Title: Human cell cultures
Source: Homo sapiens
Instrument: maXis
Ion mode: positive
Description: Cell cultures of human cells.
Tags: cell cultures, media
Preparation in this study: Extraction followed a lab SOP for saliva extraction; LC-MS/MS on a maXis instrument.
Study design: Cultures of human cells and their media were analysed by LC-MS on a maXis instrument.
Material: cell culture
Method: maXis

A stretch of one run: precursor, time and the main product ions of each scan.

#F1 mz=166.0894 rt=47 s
strong (>30%): 166.086 120.083
medium (5-30%): 121.086
weak (<5%): 131.048 125.988

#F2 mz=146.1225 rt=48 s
strong (>30%): 130.051
medium (5-30%): 146.122 130.086 128.956 100.138 84.047
weak (<5%): 130.909

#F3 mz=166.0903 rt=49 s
strong (>30%): 120.082
medium (5-30%): 121.091 103.056

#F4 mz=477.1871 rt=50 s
strong (>30%): 258.077
medium (5-30%): 459.153 451.083 363.986 337.034 329.100 277.078 276.091 260.070 259.075 242.103 240.051 156.030 139.128

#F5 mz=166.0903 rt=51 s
strong (>30%): 166.088 120.080
medium (5-30%): 149.056 131.048 124.092 103.056
weak (<5%): 119.054

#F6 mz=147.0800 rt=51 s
strong (>30%): 147.078 130.051
medium (5-30%): 131.090 128.978 128.019 118.069 110.007 101.117 101.068 82.017

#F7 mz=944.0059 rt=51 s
strong (>30%): 944.005
medium (5-30%): 912.106 799.046 784.001 672.023 634.522 529.067 459.966 457.773 408.054 377.868 327.215 308.110 164.924

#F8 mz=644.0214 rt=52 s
strong (>30%): 640.985 606.910 573.144 522.090 505.860 485.129 466.831 462.305 381.066 364.799 332.979 322.194 272.159 264.079

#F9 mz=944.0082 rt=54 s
strong (>30%): 907.979 801.565 692.703 677.909 587.943 560.973 487.035 486.293 481.847 469.129 453.062 325.275 302.996 174.013

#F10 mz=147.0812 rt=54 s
strong (>30%): 130.048 118.067
medium (5-30%): 135.906 131.056 130.086 130.069 129.015 112.005 103.056

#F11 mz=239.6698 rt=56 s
strong (>30%): 223.173 197.103 177.123 163.115 160.097 157.137 142.095 139.122 118.083 114.096
medium (5-30%): 208.231 203.032 143.087

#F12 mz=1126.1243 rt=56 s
strong (>30%): 922.002 205.098 188.072
medium (5-30%): 943.978 924.020 923.010 565.967 500.003 326.911 277.094 249.066 206.101 189.074 187.993

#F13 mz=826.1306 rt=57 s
strong (>30%): 622.024
medium (5-30%): 624.031 623.026 586.013 539.997 406.721 334.939 291.980 289.957 228.907 207.094 205.097 188.073 164.917

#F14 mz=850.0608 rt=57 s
strong (>30%): 850.055 807.997
medium (5-30%): 809.011 675.991 645.013 644.017 563.976 543.961 523.932 507.785 438.921 319.918 250.908 227.083

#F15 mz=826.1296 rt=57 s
strong (>30%): 622.027 205.099
medium (5-30%): 644.034 624.038 623.029 540.006 206.101 188.075 147.068 146.067
weak (<5%): 610.479 476.021 390.982 203.059

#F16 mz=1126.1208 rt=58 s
strong (>30%): 922.008 205.098 188.070
medium (5-30%): 923.045 707.042 141.055
weak (<5%): 824.280 821.558 768.011 648.675 639.547 225.111 206.102 193.002

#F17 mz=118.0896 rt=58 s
strong (>30%): 118.086
medium (5-30%): 100.040

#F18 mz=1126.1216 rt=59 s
strong (>30%): 921.999 205.099 188.070
medium (5-30%): 934.040 206.105 203.049 189.079
weak (<5%): 1037.932 936.993 923.026 856.013 677.979 657.995 586.686

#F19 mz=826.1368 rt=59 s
strong (>30%): 622.030
medium (5-30%): 647.013 643.999 623.047 558.011 300.985 283.047 252.933 205.102 188.068
weak (<5%): 417.089 413.995 407.077 347.020

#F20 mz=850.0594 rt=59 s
strong (>30%): 850.066 808.995 807.991 676.007
medium (5-30%): 508.918 464.307 459.839 435.486 322.892 298.932 249.059 233.079 227.076 191.032

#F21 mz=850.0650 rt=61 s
strong (>30%): 808.005
medium (5-30%): 809.396 809.018 676.993 675.973 655.976 644.992 624.091 611.028 434.789 322.188 250.072 245.014 226.109

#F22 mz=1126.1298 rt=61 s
strong (>30%): 205.097 188.070
medium (5-30%): 996.990 944.445 944.005 923.018 922.018 601.015 435.864 206.098 203.055 189.077 173.156 144.080

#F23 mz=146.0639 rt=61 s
strong (>30%): 130.054 128.015 110.009 97.029 84.013

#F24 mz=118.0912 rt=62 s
strong (>30%): 107.525

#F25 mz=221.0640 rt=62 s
strong (>30%): 186.093 185.087 184.098 183.968 176.143
medium (5-30%): 175.133 117.040

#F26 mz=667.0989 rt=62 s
strong (>30%): 622.030
medium (5-30%): 623.125 623.029 539.997 478.002 469.051 467.036 395.174 390.978 365.900 329.962 270.000 227.085 226.979

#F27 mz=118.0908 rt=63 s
strong (>30%): 118.087
medium (5-30%): 92.056

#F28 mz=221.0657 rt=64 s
strong (>30%): 186.091

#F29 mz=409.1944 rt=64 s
strong (>30%): 227.079 205.093 188.074
medium (5-30%): 330.970 314.202 262.066 258.030 215.054 206.104 192.180 170.859 159.095

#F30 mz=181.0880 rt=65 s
strong (>30%): 181.086 123.041
medium (5-30%): 159.974 153.140 143.090 125.991

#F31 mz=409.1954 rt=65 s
strong (>30%): 205.097 188.075
medium (5-30%): 366.053 339.205 291.080 227.094 159.080 125.029 101.061
weak (<5%): 219.912

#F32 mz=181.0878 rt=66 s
strong (>30%): 181.084
medium (5-30%): 171.980 159.968 153.145 141.968 141.002 135.093 134.101 124.050 117.957

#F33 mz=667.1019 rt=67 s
strong (>30%): 622.019
medium (5-30%): 623.045 621.800 494.999 415.973 403.881 382.941 365.061 351.935 309.940 270.933 267.936 188.077 185.950

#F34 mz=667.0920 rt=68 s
strong (>30%): 622.976 622.025 621.981 269.944
medium (5-30%): 478.952 462.085 433.417 427.101 331.957 318.863 292.918 249.055 196.054 157.124

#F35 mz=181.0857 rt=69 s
strong (>30%): 181.083 159.969
medium (5-30%): 141.966 140.952 123.082 97.966
weak (<5%): 153.140

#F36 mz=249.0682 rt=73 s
strong (>30%): 182.996 152.785

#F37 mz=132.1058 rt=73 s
strong (>30%): 132.106 86.098
medium (5-30%): 84.957
weak (<5%): 116.087 114.057

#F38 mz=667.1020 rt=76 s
strong (>30%): 623.023 622.028
medium (5-30%): 625.959 621.464 457.987 419.820 411.975 409.758 393.958 373.921 353.951 289.954 229.924 217.084

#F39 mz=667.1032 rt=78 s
strong (>30%): 622.035
medium (5-30%): 624.041 624.010 557.967 540.247 540.004 537.252 508.911 415.990 391.973 376.009 321.080 273.928 223.093

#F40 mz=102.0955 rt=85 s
strong (>30%): 102.092 90.528 88.026 81.526 79.520
medium (5-30%): 100.437 91.820

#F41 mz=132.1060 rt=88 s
strong (>30%): 132.105 86.098
medium (5-30%): 113.960

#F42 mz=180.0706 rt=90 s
strong (>30%): 105.036
medium (5-30%): 156.001 107.082 95.970

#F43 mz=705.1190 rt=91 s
strong (>30%): 644.008 84.083
medium (5-30%): 688.004 645.030 566.960 554.234 522.185 404.458 376.133 320.953 289.947 277.086 86.094 82.948

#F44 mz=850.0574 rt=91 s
strong (>30%): 808.009
medium (5-30%): 850.050 819.249 809.008 733.498 675.974 380.736 320.924 248.904 245.929 235.972 231.072 227.091 226.906

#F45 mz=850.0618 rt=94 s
strong (>30%): 808.000
medium (5-30%): 808.998 695.038 675.958 644.031 636.963 563.980 539.860 473.266 328.968 299.922 227.921 227.007 155.011

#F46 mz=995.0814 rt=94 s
strong (>30%): 921.996
medium (5-30%): 923.005 789.987 631.571 613.903 601.027 452.294 449.048 433.926 430.463 394.872 319.949 250.920 246.925

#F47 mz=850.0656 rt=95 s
strong (>30%): 807.995
medium (5-30%): 810.032 808.998 736.673 716.672 675.991 543.913 461.997 339.937 338.922 247.942 245.930 227.001 225.120

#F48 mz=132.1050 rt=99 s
strong (>30%): 132.104 86.098
medium (5-30%): 113.063

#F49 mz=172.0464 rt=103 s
strong (>30%): 172.043 160.115
medium (5-30%): 165.979 160.096 149.946

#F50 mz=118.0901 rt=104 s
strong (>30%): 118.085 118.069 118.047
medium (5-30%): 118.128 117.059

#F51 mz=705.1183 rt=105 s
strong (>30%): 644.007 84.084
medium (5-30%): 684.885 644.998 602.696 602.027 579.959 558.152 554.989 497.126 487.001 395.857 337.067 84.055

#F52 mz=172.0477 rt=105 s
strong (>30%): 172.046
medium (5-30%): 126.042 125.070 107.090

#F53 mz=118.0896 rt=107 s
strong (>30%): 118.088
medium (5-30%): 99.950

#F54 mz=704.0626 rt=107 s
strong (>30%): 644.011
medium (5-30%): 704.067 664.076 645.008 622.068 545.561 544.121 500.300 494.903 476.993 426.757 312.964 290.141 84.087

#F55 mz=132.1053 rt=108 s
strong (>30%): 132.103 113.964 86.099
medium (5-30%): 123.083 116.002 112.020

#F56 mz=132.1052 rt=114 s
strong (>30%): 132.104 86.098
medium (5-30%): 113.966 98.988 87.102 76.026

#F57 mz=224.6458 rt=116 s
strong (>30%): 223.098 160.103 142.085 129.102 112.079
medium (5-30%): 205.116 165.050 163.108 163.067 138.132 127.082 123.089 109.104 99.123

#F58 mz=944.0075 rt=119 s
strong (>30%): 944.000
medium (5-30%): 905.720 862.971 765.963 644.002 610.146 567.969 472.291 412.480 387.034 345.927 221.126 172.073 159.035

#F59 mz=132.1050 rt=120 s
strong (>30%): 113.971 86.099
medium (5-30%): 86.063

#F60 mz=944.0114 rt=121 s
strong (>30%): 854.606 847.241 819.054 742.913 665.036 643.997 493.209 323.156 319.175
medium (5-30%): 609.688 570.040

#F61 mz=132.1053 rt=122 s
strong (>30%): 132.104 86.098
medium (5-30%): 87.099
weak (<5%): 122.069

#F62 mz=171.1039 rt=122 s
strong (>30%): 111.082
medium (5-30%): 109.073

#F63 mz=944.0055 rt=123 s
strong (>30%): 876.685 807.236 764.881 701.745 690.023 574.889 486.301 442.488 438.890 432.785 360.189 339.140 321.240 242.922

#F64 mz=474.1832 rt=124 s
strong (>30%): 327.122 299.130
medium (5-30%): 450.186 446.173 347.131 328.118 301.133 208.084 180.079 157.133 154.082
weak (<5%): 453.186 445.145 362.923

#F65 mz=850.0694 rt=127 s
strong (>30%): 807.999
medium (5-30%): 809.016 695.930 645.009 500.120 472.512 440.911 432.945 409.945 319.943 299.941 254.952 248.908 245.006

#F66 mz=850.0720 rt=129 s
strong (>30%): 808.008
medium (5-30%): 829.596 808.992 675.976 673.113 563.961 536.031 503.970 496.143 487.275 319.947 248.911 233.984 163.112

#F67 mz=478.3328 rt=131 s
strong (>30%): 334.078 322.192 276.177 157.134
medium (5-30%): 361.214 302.225 230.114 193.090
weak (<5%): 249.021

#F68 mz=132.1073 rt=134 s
strong (>30%): 132.105 86.097
medium (5-30%): 121.042 113.964

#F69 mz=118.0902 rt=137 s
strong (>30%): 118.086
medium (5-30%): 118.055

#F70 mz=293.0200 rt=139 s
strong (>30%): 259.117 203.108 202.109 167.184 159.126
medium (5-30%): 273.220 235.042 228.039

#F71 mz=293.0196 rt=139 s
strong (>30%): 264.208 252.139 193.138 118.091
medium (5-30%): 265.857

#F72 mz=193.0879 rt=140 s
strong (>30%): 193.085
medium (5-30%): 174.970 151.034 120.081 118.065

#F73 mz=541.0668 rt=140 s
strong (>30%): 271.034
medium (5-30%): 499.058 480.089 477.147 441.373 382.918 272.036 269.110 261.947 156.010 143.123 108.048
weak (<5%): 538.317 315.245

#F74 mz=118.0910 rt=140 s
strong (>30%): 118.088
weak (<5%): 93.182

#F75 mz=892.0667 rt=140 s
strong (>30%): 622.029 271.029
medium (5-30%): 633.733 623.030 558.023 477.979 425.955 393.970 351.965 325.163 293.017 272.033 269.938 156.011

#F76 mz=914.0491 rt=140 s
strong (>30%): 293.017
medium (5-30%): 676.055 662.988 645.055 644.001 609.993 555.278 519.032 507.899 398.032 294.014
weak (<5%): 784.113 637.296 334.041

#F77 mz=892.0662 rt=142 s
strong (>30%): 622.023 271.034
medium (5-30%): 858.927 815.718 695.506 624.029 623.046 542.035 540.003 309.953 272.033 228.921 186.966 156.015

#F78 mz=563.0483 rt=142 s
strong (>30%): 293.015
medium (5-30%): 442.498 310.979 295.015 294.021
weak (<5%): 528.245 390.947 325.983 324.937 313.027 311.022 308.982 294.882 293.200

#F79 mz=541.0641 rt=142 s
strong (>30%): 271.036 156.013
medium (5-30%): 519.018 498.493 322.196 273.032 272.033 271.117 253.986 252.091 248.920 158.008 157.016 126.092

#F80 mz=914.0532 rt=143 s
strong (>30%): 293.013
medium (5-30%): 880.176 645.035 644.027 637.451 518.793 411.280 407.135 375.212 316.979 315.004 309.060 295.025 294.017

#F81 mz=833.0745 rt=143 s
strong (>30%): 293.015
medium (5-30%): 563.034 295.009 294.018
weak (<5%): 588.249 565.031 564.026 487.941 456.928 405.932 311.022 301.066 189.088 102.011

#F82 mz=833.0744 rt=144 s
strong (>30%): 293.015
medium (5-30%): 563.040 295.016 294.017
weak (<5%): 564.049

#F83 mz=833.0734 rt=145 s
strong (>30%): 293.014
medium (5-30%): 563.038 295.013 294.016
weak (<5%): 564.039 311.030

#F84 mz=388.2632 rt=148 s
strong (>30%): 371.230
medium (5-30%): 384.204 372.234 371.431 371.180 369.090 327.209 269.150 269.067 187.074 177.114 133.080 82.944
weak (<5%): 368.873

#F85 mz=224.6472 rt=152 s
strong (>30%): 160.098 142.087 129.104 127.092
medium (5-30%): 188.954 182.961 167.111 165.072 163.113 143.961 114.095 112.081 110.059 94.068

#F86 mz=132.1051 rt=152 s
strong (>30%): 132.103 86.099
medium (5-30%): 115.076

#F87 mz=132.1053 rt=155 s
strong (>30%): 132.104 86.100

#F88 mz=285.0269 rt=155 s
strong (>30%): 156.011
medium (5-30%): 265.153 257.086 209.995 158.015 132.884 130.014 125.090 123.040 108.044 92.052
weak (<5%): 249.142 127.096 112.938

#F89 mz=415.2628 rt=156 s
strong (>30%): 413.369 413.266 404.024 398.919 340.988 311.022 296.216 233.126 203.107 177.118 176.976 133.090 131.069 89.063

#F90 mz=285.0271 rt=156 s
strong (>30%): 285.023 156.013
medium (5-30%): 157.017 108.045 92.049
weak (<5%): 283.153 267.167 242.989 185.120 139.075 138.957 130.016 109.045 95.103

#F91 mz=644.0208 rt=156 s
strong (>30%): 644.016
medium (5-30%): 608.013 558.088 436.000 364.185 337.168 157.134
weak (<5%): 642.007 627.012 564.866 511.328 485.989 347.058 322.965
